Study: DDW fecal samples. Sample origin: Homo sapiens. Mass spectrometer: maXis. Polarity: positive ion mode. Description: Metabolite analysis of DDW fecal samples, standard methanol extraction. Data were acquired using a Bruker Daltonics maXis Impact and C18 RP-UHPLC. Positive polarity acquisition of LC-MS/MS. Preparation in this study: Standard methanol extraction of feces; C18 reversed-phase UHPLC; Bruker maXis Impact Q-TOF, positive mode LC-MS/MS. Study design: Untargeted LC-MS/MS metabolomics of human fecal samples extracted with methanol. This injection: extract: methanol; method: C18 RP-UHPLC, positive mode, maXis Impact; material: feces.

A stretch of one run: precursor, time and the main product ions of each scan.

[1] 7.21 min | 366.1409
       MZ     Abund
 105.0342      3957
 106.0380       303
 163.0766      1367
 219.0203       197
 243.1010      1638
 244.1020       435
 253.0182       254
 366.1407     10000

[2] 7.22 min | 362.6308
       MZ     Abund
 105.0339     10000
 106.0378      1042
 160.9925       689
 163.0761      5112
 164.0796       789
 179.0019      1337
 197.0127      2588
 215.0240      2866
 243.1008       276
 319.0500       316

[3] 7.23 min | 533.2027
       MZ     Abund
 105.0339      9951
 163.0754      9897
 215.0229      2002
 301.1100      2922
 362.1292      7178
 381.1023      2817
 399.1128      6924
 503.1400     10000
 504.1432      3191
 521.1501      2300

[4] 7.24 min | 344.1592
       MZ     Abund
 105.0340     10000
 106.0375       851
 163.0759      9238
 164.0794      1194

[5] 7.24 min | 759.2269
       MZ     Abund
 163.0758      1081
 381.1052      1359
 399.1133      5391
 400.1183      1055
 417.0796      2318
 419.0747       754
 421.2339      1805
 435.0901     10000
 436.0938      2244
 437.0873      3315

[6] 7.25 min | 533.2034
       MZ     Abund
 105.0343      5820
 163.0760      7480
 301.1104      3442
 362.1289      7710
 381.1041      1594
 399.1134      6074
 400.1172      1498
 503.1399     10000
 504.1444      3252
 521.1513      2590

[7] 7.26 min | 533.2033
       MZ     Abund
 105.0340      8110
 163.0760      9580
 301.1100      3115
 362.1293      7119
 381.1028      1859
 399.1122      6836
 400.1158      1562
 503.1398     10000
 504.1424      3015
 521.1508      3599

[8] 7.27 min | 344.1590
       MZ     Abund
 105.0342     10000
 106.0375       845
 163.0760      8716
 164.0794      1108

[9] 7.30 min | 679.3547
       MZ     Abund
 243.1013       273
 319.1921       273
 337.1078      2698
 337.2075       868
 338.1124       399
 338.2109       332
 355.2187       579
 365.1380     10000
 366.1411      1959
 679.3636       592

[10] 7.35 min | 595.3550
       MZ     Abund
 121.0651       388
 133.0860       851
 177.1177       298
 247.2078       421
 291.2293       276
 407.2084       430
 451.2309       474
 593.3480      2032
 593.6812      1998
 595.3524     10000

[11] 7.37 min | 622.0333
       MZ     Abund
 331.9544       163
 393.9735       242
 415.9754       168
 455.9906       232
 475.9959       270
 477.9924       502
 540.0086      1272
 541.0120       157
 558.0197       519
 622.0329     10000

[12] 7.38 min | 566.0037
       MZ     Abund
  89.0605       526
 121.0653       701
 133.0856       927
 247.2071       532
 407.2093       500
 549.3203       375
 563.4073       389
 563.9946      3967
 564.3303      4075
 566.0004     10000

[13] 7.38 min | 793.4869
       MZ     Abund
 133.0858       421
 165.0918       252
 291.2379       253
 451.2772       600
 605.5583       783
 606.5609       385
 790.4670       439
 790.9788       289
 791.5493       258
 793.4797     10000

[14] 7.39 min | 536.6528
       MZ     Abund
  89.0602       948
 121.0636       773
 133.0887       832
 277.1004       846
 337.2159      1040
 534.3447      1625
 534.6445      7934
 534.8456      1104
 534.9792      5011
 536.6492     10000

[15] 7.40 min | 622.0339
       MZ     Abund
 331.9551       151
 393.9730       296
 413.9792       181
 415.9757       161
 455.9909       231
 475.9974       311
 477.9922       471
 540.0104      1173
 558.0211       406
 622.0333     10000

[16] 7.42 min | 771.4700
       MZ     Abund
  89.0604       337
 133.0859       705
 177.1115       340
 291.2354       324
 423.2045       314
 705.4327       298
 768.4497       528
 768.9601       530
 769.4728       345
 771.4675     10000

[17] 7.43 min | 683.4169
       MZ     Abund
  89.0602       211
 121.0663       126
 133.0873       387
 177.1134       170
 247.2089       246
 407.2123       131
 680.4058       435
 680.9044       282
 681.4078       160
 683.4133     10000

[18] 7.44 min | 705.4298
       MZ     Abund
 133.0858       268
 166.0918       161
 177.1143       145
 247.2075       262
 291.2311       169
 365.1391       405
 423.1984       170
 702.4221       546
 702.9213       320
 705.4284     10000

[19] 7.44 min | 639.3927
       MZ     Abund
  89.0603       212
 102.0684       171
 133.0880       200
 177.1137       136
 247.2064       227
 291.2347       146
 636.3774       533
 636.8821       386
 637.3815       158
 639.3875     10000

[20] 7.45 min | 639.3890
       MZ     Abund
  89.0611       231
 121.0673       163
 133.0868       419
 177.1125       163
 247.2077       173
 365.1391       163
 636.3768       668
 636.8824       294
 637.3820       239
 639.3868     10000

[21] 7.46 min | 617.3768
       MZ     Abund
 331.9565       346
 393.9732       518
 415.9777       399
 455.9908       540
 475.9963       496
 477.9899      1194
 540.0073      2288
 558.0174      1002
 614.3652       599
 617.3735     10000

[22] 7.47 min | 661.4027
       MZ     Abund
  89.0614       279
 133.0875       530
 147.0825       212
 247.2080       239
 365.1379      1094
 366.1412       323
 658.3909       528
 658.8906       350
 659.3937       227
 661.4000     10000

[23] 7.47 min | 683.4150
       MZ     Abund
  89.0600       244
 121.0665       541
 133.0874       343
 165.0932       254
 177.1180       297
 341.2691       303
 365.1389       244
 680.4104       498
 681.4026       257
 683.4128     10000

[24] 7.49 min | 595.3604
       MZ     Abund
 133.0894       217
 297.2397       328
 319.2231       317
 545.3182       211
 592.3486       674
 592.8475       340
 593.3625       292
 595.3604     10000

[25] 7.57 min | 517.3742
       MZ     Abund
 479.3533       942
 480.3586       200
 515.3804       210
 517.3748     10000

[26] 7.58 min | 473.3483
       MZ     Abund
 371.2136       311
 427.3266       198
 473.3491     10000

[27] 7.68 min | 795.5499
       MZ     Abund
 133.0892        58
 337.1067       289
 338.1141        60
 606.5621        87
 607.5553       110
 729.9339       107
 793.4978        55
 795.5490     10000

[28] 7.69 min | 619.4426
       MZ     Abund
 331.9544       347
 393.9734       579
 413.9788       539
 415.9755       453
 455.9888       569
 475.9960       717
 477.9915      1249
 540.0084      3611
 558.0195      1309
 619.4424     10000

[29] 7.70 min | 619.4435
       MZ     Abund
 331.9559       245
 393.9723       460
 413.9786       302
 415.9759       393
 455.9887       414
 475.9953       492
 477.9906       955
 540.0087      2627
 558.0197       876
 619.4428     10000

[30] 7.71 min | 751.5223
       MZ     Abund
 293.2450        91
 749.4459       126
 751.5219     10000

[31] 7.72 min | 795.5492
       MZ     Abund
 337.1071       676
 337.2350       105
 338.1130       144
 338.2684        71
 606.5584       152
 607.5652        80
 729.9301        60
 795.5488     10000

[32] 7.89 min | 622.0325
       MZ     Abund
 325.2002       393
 393.9726       193
 455.9911       182
 475.9959       228
 477.9921       397
 540.0087      1075
 558.0202       356
 619.4433      1332
 620.4462       505
 622.0323     10000

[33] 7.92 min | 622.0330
       MZ     Abund
 393.9715       260
 413.9795       190
 455.9894       270
 475.9955       303
 477.9921       475
 540.0094      1113
 558.0203       404
 619.4429       844
 620.4470       341
 622.0319     10000

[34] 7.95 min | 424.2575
       MZ     Abund
 106.9898       204
 134.9849      1979
 152.9954      6387
 153.9969       252
 162.9799      4065
 180.9907     10000
 181.9943       421
 199.0020       980
 237.0543       306

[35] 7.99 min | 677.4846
       MZ     Abund
 319.2219       426
 320.2289       295
 321.2389       968
 322.2411       241
 337.1042       375
 377.2671       400
 675.4626       261
 677.4847     10000

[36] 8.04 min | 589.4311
       MZ     Abund
 395.3703       362
 409.3488      2805
 410.3516       966
 411.3589       191
 413.3811       416
 427.3595       171
 587.3994       258
 589.4339     10000

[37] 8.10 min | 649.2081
       MZ     Abund
 149.0609      2004
 150.0627       406
 337.1102       419
 527.1730       699
 647.3613       271
 647.4243      1054
 649.2088     10000

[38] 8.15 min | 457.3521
       MZ     Abund
 147.1183       311
 149.1343       305
 191.1812       428
 203.1814       788
 229.2181       456
 457.3529     10000

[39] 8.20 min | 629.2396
       MZ     Abund
 163.0708       269
 261.1110      3088
 262.1151       330
 287.0889       404
 409.1293      2844
 410.1346       734
 507.2007      1165
 508.2065       407
 629.2402     10000

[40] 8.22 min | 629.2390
       MZ     Abund
 149.0622       630
 261.1122      2766
 287.0919       712
 409.1243      3296
 410.1379       881
 507.2036       942
 626.3452       651
 629.2367     10000

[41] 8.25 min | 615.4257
       MZ     Abund
 179.0144       226
 613.4279       349
 615.4269     10000

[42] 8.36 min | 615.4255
       MZ     Abund
 615.4269     10000

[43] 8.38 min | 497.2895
       MZ     Abund
 167.0710       492
 495.3006      1152
 495.3288      1494
 497.2905     10000

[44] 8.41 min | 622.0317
       MZ     Abund
 393.9719       227
 413.9788       182
 415.9742       148
 455.9890       212
 475.9951       271
 477.9909       419
 540.0085      1135
 541.0109       143
 558.0190       423
 622.0316     10000

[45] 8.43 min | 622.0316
       MZ     Abund
 393.9736       251
 413.9774       194
 415.9737       182
 455.9899       221
 475.9956       251
 477.9921       418
 540.0080      1162
 541.0109       137
 558.0192       454
 622.0315     10000

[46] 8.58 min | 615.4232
       MZ     Abund
 203.0543      2023
 334.1725       155
 335.1682      1259
 336.1725       258
 337.1697       300
 353.1821       225
 613.4128       476
 615.4263     10000

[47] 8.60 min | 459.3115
       MZ     Abund
 161.0951       534
 165.0957       457
 337.2035       498
 457.3527      1304
 459.3099     10000

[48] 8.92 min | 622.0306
       MZ     Abund
 393.9738       279
 413.9774       195
 415.9731       168
 455.9886       229
 475.9942       259
 477.9900       417
 540.0070      1230
 541.0105       151
 558.0184       441
 622.0309     10000

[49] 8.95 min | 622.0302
       MZ     Abund
 393.9721       252
 413.9769       154
 415.9719       156
 455.9881       202
 475.9948       253
 477.9904       470
 540.0069      1130
 541.0083       155
 558.0172       439
 622.0300     10000

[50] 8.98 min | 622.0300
       MZ     Abund
 393.9715       276
 413.9779       179
 415.9735       174
 455.9886       234
 475.9947       298
 477.9901       490
 540.0066      1257
 541.0095       148
 558.0186       464
 622.0303     10000

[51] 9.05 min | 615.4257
       MZ     Abund
 317.1750       588
 355.1960       481
 427.3605       554
 613.4221      1260
 615.4263     10000

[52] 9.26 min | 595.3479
       MZ     Abund
 173.1213       203
 286.1453       241
 322.1604       261
 465.2110       749
 539.2835      1188
 540.2863       683
 592.3914       396
 593.4006       771
 593.4664       223
 595.3469     10000

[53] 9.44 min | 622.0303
       MZ     Abund
 393.9719       299
 413.9786       188
 415.9731       158
 455.9885       224
 475.9947       281
 477.9906       496
 540.0073      1295
 541.0089       150
 558.0176       436
 622.0307     10000

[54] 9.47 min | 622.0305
       MZ     Abund
 393.9715       227
 413.9778       160
 415.9724       136
 455.9877       224
 475.9948       267
 477.9898       431
 540.0072      1115
 541.0114       151
 558.0184       466
 622.0305     10000

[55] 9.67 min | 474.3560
       MZ     Abund
 250.1056       635
 362.2281      2487
 413.2589       845
 474.3582     10000

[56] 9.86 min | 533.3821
       MZ     Abund
 282.2784       403
 531.3586       357
 533.3833     10000

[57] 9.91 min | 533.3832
       MZ     Abund
 249.1130       157
 282.2838       339
 531.3724       320
 533.3837     10000

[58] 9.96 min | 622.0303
       MZ     Abund
 393.9713       250
 413.9778       182
 415.9738       163
 455.9883       262
 475.9942       274
 477.9911       465
 540.0070      1200
 541.0090       154
 558.0184       425
 622.0301     10000

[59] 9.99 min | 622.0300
       MZ     Abund
 393.9709       283
 413.9787       195
 415.9736       188
 455.9876       262
 475.9957       261
 477.9908       474
 540.0067      1271
 541.0109       161
 558.0167       495
 622.0299     10000

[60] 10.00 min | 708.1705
       MZ     Abund
 225.0475       504
 705.4894      1088
 705.6149      1025
 706.4883       544
 708.1711     10000

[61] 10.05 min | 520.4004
       MZ     Abund
 149.0944      1052
 163.1115       731
 191.1047      2334
 232.1324       894
 250.1444     10000
 251.1488      2000
 278.1387      2568
 296.1491      2456
 408.2754      1224
 520.4008      4380

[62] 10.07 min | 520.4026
       MZ     Abund
 149.0946      1093
 190.1209      1337
 191.1067      1896
 232.1342      1071
 250.1440     10000
 251.1481      1965
 278.1396      1947
 296.1504      2402
 408.2792      1472
 520.4002      4219

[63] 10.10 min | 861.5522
       MZ     Abund
 415.1754     10000
 416.1811      1960
 441.3017      1782
 471.2393      8799
 472.2430      2343
 527.3007      8037
 528.3039      2678
 563.2272      1901
 581.2404      1633
 675.3517      1761

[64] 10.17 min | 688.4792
       MZ     Abund
 262.1447       793
 308.1529       668
 516.3354       621
 574.3305       673
 576.3536       845
 628.4543      1461
 629.4601      1581
 685.4956       647
 686.4587      1743
 688.4778     10000

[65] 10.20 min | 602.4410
       MZ     Abund
 317.1732      1935
 319.1869      1172
 395.3685      1120
 488.2969      1805
 490.3156      2457
 491.3180      1042
 599.4288       718
 599.4687      1013
 600.4240      3210
 602.4411     10000

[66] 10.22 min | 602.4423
       MZ     Abund
 124.0862       613
 177.0908       448
 317.1692       714
 319.1893      1616
 321.1697       822
 490.3153      1279
 491.3178       654
 599.4446       987
 600.4263      1472
 602.4413     10000

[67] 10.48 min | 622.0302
       MZ     Abund
 393.9714       219
 413.9773       170
 415.9740       153
 455.9881       218
 475.9947       267
 477.9902       425
 540.0062      1168
 541.0084       144
 558.0175       424
 622.0298     10000

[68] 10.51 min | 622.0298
       MZ     Abund
 393.9717       262
 413.9770       181
 415.9724       178
 455.9882       255
 475.9949       278
 477.9900       481
 540.0068      1194
 541.0085       157
 558.0173       411
 622.0299     10000

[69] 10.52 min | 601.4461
       MZ     Abund
 311.2978       306
 315.1537       357
 317.1718     10000
 318.1767      1912
 319.1798       605
 319.2267       482
 411.3651       258
 598.4646       229
 599.4559       740
 601.4442      3826

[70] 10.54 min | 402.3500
       MZ     Abund
 136.0518      3721
 137.0595     10000
 138.0666      3674
 149.0600       685
 150.0670      1295
 163.0743      1158
 177.0912      7324
 178.0949       670
 191.1079       837
 402.3510      5386

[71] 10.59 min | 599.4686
       MZ     Abund
 317.1730      1355
 411.3634     10000
 412.3664      3523
 413.3703       455

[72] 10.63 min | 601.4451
       MZ     Abund
 315.1601       894
 317.1720     10000
 318.1754      1475
 319.1877      2844
 320.1962       606
 411.3620      4485
 412.3639      1370
 558.0200       323
 599.4341       825
 601.4456      3701

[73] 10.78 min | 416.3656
       MZ     Abund
 122.0728       306
 123.0803       431
 135.0799       266
 150.0677      1871
 151.0753     10000
 152.0804      1377
 177.0909       712
 191.1069      1693
 205.1223       257
 416.3661      1932

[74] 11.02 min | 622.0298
       MZ     Abund
 393.9702       261
 413.9771       223
 415.9736       175
 455.9875       258
 475.9944       292
 477.9901       472
 540.0067      1283
 541.0085       163
 558.0174       420
 622.0298     10000

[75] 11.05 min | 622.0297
       MZ     Abund
 393.9706       256
 413.9781       168
 415.9724       179
 455.9879       253
 475.9933       283
 477.9895       510
 540.0065      1276
 541.0106       156
 558.0169       468
 622.0298     10000

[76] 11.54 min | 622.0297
       MZ     Abund
 331.9538       153
 393.9712       260
 413.9775       199
 415.9736       211
 455.9878       211
 475.9948       237
 477.9894       464
 540.0073      1254
 558.0168       446
 622.0297     10000

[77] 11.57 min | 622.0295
       MZ     Abund
 393.9714       274
 413.9779       149
 415.9723       148
 455.9871       246
 475.9954       271
 477.9897       437
 540.0067      1190
 541.0089       175
 558.0174       405
 622.0298     10000

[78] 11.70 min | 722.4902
       MZ     Abund
 439.2064      1688
 495.2669      8516
 496.2701      2585
 551.3292     10000
 552.3338      4036
 607.3920      9863
 608.3951      4849
 663.4543      7505
 664.4587      3760
 665.4588       958

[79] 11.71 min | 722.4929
       MZ     Abund
 439.2025      1636
 495.2672      8467
 496.2701      2739
 551.3298     10000
 552.3323      3933
 607.3925      9487
 608.3955      4348
 609.3981       765
 663.4556      6348
 664.4576      3303

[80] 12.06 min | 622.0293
       MZ     Abund
 393.9720       264
 413.9781       183
 415.9719       183
 455.9874       268
 475.9942       310
 477.9893       453
 540.0063      1221
 541.0082       163
 558.0166       420
 622.0296     10000

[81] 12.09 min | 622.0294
       MZ     Abund
 393.9715       263
 413.9765       186
 415.9721       158
 455.9874       204
 475.9952       286
 477.9904       459
 540.0067      1189
 541.0106       143
 558.0179       440
 622.0294     10000

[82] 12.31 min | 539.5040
       MZ     Abund
  95.0864       399
 111.1169       404
 135.1174       390
 281.2967      1322
 282.2794     10000
 283.2796      1893
 299.3059      2069
 309.1088       390

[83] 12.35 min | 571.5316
       MZ     Abund
 254.2843      1041
 266.2832      4792
 267.2862      1182
 283.2641      7974
 284.2964      9697
 285.2976      2991
 302.3084       954
 550.5569     10000
 551.5609      4868
 552.5625      1041

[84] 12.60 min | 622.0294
       MZ     Abund
 331.9540       145
 393.9712       262
 413.9766       178
 415.9712       166
 455.9865       211
 475.9932       256
 477.9898       427
 540.0060      1214
 558.0166       441
 622.0294     10000

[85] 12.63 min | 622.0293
       MZ     Abund
 331.9528       126
 393.9713       252
 413.9782       169
 415.9746       173
 455.9868       244
 475.9940       285
 477.9906       473
 540.0061      1218
 558.0175       422
 622.0294     10000

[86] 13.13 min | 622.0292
       MZ     Abund
 393.9715       299
 413.9762       175
 415.9717       206
 455.9865       225
 475.9923       297
 477.9870       493
 540.0050      1152
 541.0084       187
 558.0186       389
 622.0291     10000

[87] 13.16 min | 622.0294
       MZ     Abund
 331.9548       166
 351.9596       120
 413.9756       115
 415.9726       161
 455.9901       178
 475.9933       273
 477.9880       415
 540.0063      1100
 558.0207       386
 622.0294     10000

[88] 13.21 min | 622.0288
       MZ     Abund
 393.9702       240
 413.9777       160
 415.9738       163
 455.9861       243
 475.9931       271
 477.9885       490
 540.0058      1219
 541.0076       126
 558.0172       403
 622.0286     10000

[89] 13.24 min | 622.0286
       MZ     Abund
 393.9715       242
 413.9767       185
 415.9723       193
 455.9891       237
 475.9945       282
 477.9891       392
 540.0058      1173
 541.0095       161
 558.0165       485
 622.0288     10000

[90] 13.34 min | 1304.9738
       MZ     Abund
 622.0269       623
 681.9553       326
 701.9598     10000
 702.9642      1281
 703.9592      4377
 704.9596       652
 711.9547       754
 713.9509       341
1304.9663       995

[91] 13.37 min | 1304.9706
       MZ     Abund
 622.0250       346
 681.9609       256
 701.9611     10000
 702.9639      1456
 703.9587      4805
 704.9646       585
 705.9764       431
 711.9535       809
 713.9555       310
1304.9718      1069

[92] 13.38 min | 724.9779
       MZ     Abund
 582.0228       938
 622.0367       442
 644.0159       424
 681.9511      1465
 701.9596     10000
 702.9647      1510
 703.9641      2695
 704.9595       487
 711.9539       604
 724.9713       559

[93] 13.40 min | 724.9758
       MZ     Abund
 582.0153       625
 602.0239       888
 681.9625       834
 683.9605       498
 701.9594     10000
 702.9652      2035
 703.9561      3909
 704.9531       663
 711.9578      1571
 713.9639       571

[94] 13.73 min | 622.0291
       MZ     Abund
 393.9718       271
 413.9777       171
 415.9713       185
 455.9885       235
 475.9939       243
 477.9890       453
 540.0064      1248
 541.0093       145
 558.0171       414
 622.0290     10000

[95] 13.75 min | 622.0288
       MZ     Abund
 393.9702       262
 413.9760       187
 415.9730       184
 455.9848       227
 475.9946       266
 477.9888       422
 540.0057      1216
 541.0078       155
 558.0164       424
 622.0288     10000
